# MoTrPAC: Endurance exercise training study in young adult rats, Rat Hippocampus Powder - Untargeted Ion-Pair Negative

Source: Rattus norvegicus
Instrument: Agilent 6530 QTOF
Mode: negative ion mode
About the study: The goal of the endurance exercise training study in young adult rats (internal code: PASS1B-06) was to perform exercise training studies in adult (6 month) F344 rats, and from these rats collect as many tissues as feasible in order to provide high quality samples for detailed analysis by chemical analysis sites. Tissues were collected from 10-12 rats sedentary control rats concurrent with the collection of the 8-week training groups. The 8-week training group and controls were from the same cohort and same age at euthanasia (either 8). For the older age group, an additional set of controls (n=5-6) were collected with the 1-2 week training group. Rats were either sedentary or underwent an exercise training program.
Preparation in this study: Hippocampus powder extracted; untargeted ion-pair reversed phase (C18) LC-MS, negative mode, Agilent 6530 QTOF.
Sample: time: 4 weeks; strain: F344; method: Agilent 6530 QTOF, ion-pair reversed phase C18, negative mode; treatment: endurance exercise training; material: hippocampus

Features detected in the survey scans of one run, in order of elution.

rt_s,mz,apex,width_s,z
915,924.373,3.9e3,5,1
915,670.394,3.3e3,6,1
915,716.257,2.9e3,6,-
915,801.233,2.5e3,6,-
915,648.250,2.2e3,6,-
915,560.304,2.1e3,4,-
915,469.285,1.9e3,5,-
915,733.228,1.9e3,5,-
915,458.349,1.7e3,8,1
915,760.427,1.7e3,7,-
915,1178.178,1.6e3,5,-
915,720.405,1.6e3,9,-
915,1056.167,1.4e3,5,-
915,631.335,1.4e3,6,-
915,1141.145,1.3e3,4,-
915,818.204,1.3e3,4,-
915,497.314,1.2e3,10,-
915,758.347,1.2e3,6,-
915,461.320,1.1e3,6,-
915,668.628,1.0e3,20,-
915,632.350,1.0e3,11,-
915,1189.663,9.7e2,4,-
916,923.246,3.7e3,5,1
916,481.330,3.0e3,5,1
916,527.335,2.8e3,6,-
916,543.326,2.8e3,7,-
916,1008.224,2.4e3,6,1
916,1026.318,1.9e3,8,1
916,652.383,1.8e3,8,1
916,1093.199,1.8e3,5,-
916,1104.680,1.5e3,4,-
916,549.321,1.5e3,5,-
916,772.364,1.4e3,7,-
916,999.639,1.2e3,4,-
916,724.390,1.2e3,9,-
916,628.361,1.2e3,5,-
916,882.615,1.2e3,14,-
916,769.422,1.2e3,12,-
916,526.458,1.1e3,5,-
916,747.346,9.3e2,5,-
916,541.343,9.0e2,12,-
917,684.409,4.1e3,7,1
917,1126.610,1.5e3,5,1
917,707.214,1.3e3,6,-
917,723.381,1.2e3,11,-
917,792.185,1.0e3,7,-
917,788.613,9.3e2,27,-
918,950.387,2.7e3,7,1
918,534.282,2.4e3,6,-
918,1075.694,2.3e3,5,-
918,622.234,2.0e3,6,-
918,528.474,1.6e3,18,1
918,1041.637,1.3e3,7,-
918,566.501,1.1e3,5,-
918,601.363,1.0e3,6,-
919,1032.588,3.4e3,5,1
919,143.992,2.8e3,11,-
919,1019.651,2.2e3,9,1
919,1023.645,1.8e3,6,1
919,1117.564,1.8e3,4,1
919,309.204,1.0e3,6,-
919,561.355,9.1e2,17,-
920,1134.655,3.6e3,6,1
920,540.333,2.9e3,5,-
920,227.201,2.5e3,7,-
920,806.304,2.2e3,8,1
920,807.505,1.8e3,6,-
920,970.136,1.7e3,4,-
920,312.178,1.4e3,7,-
920,624.317,1.3e3,5,1
920,605.476,1.1e3,4,-
920,904.565,9.8e2,7,-
921,718.354,4.1e3,8,1
921,724.302,4.0e3,9,1
921,809.280,2.2e3,9,1
921,1131.679,2.2e3,5,1
921,803.328,1.9e3,9,1
921,820.516,1.7e3,8,1
921,530.307,1.5e3,8,-
921,800.355,1.4e3,6,-
921,721.406,1.3e3,9,-
921,321.211,1.3e3,7,-
921,441.204,1.2e3,5,-
921,472.233,1.1e3,8,-
921,608.355,1.0e3,6,-
921,772.549,9.6e2,5,-
921,979.693,9.4e2,4,-
922,1152.163,4.0e3,10,1
922,1045.664,3.3e3,5,1
922,806.498,2.0e3,9,-
922,1067.648,1.9e3,12,1
922,570.336,1.3e3,12,-
922,710.425,1.2e3,5,-
922,1023.486,1.1e3,4,1
922,894.257,1.1e3,9,-
922,827.251,1.0e3,7,-
922,699.384,1.0e3,8,1
922,485.281,9.3e2,7,-
923,572.317,3.8e3,9,1
923,1052.333,1.7e3,14,1
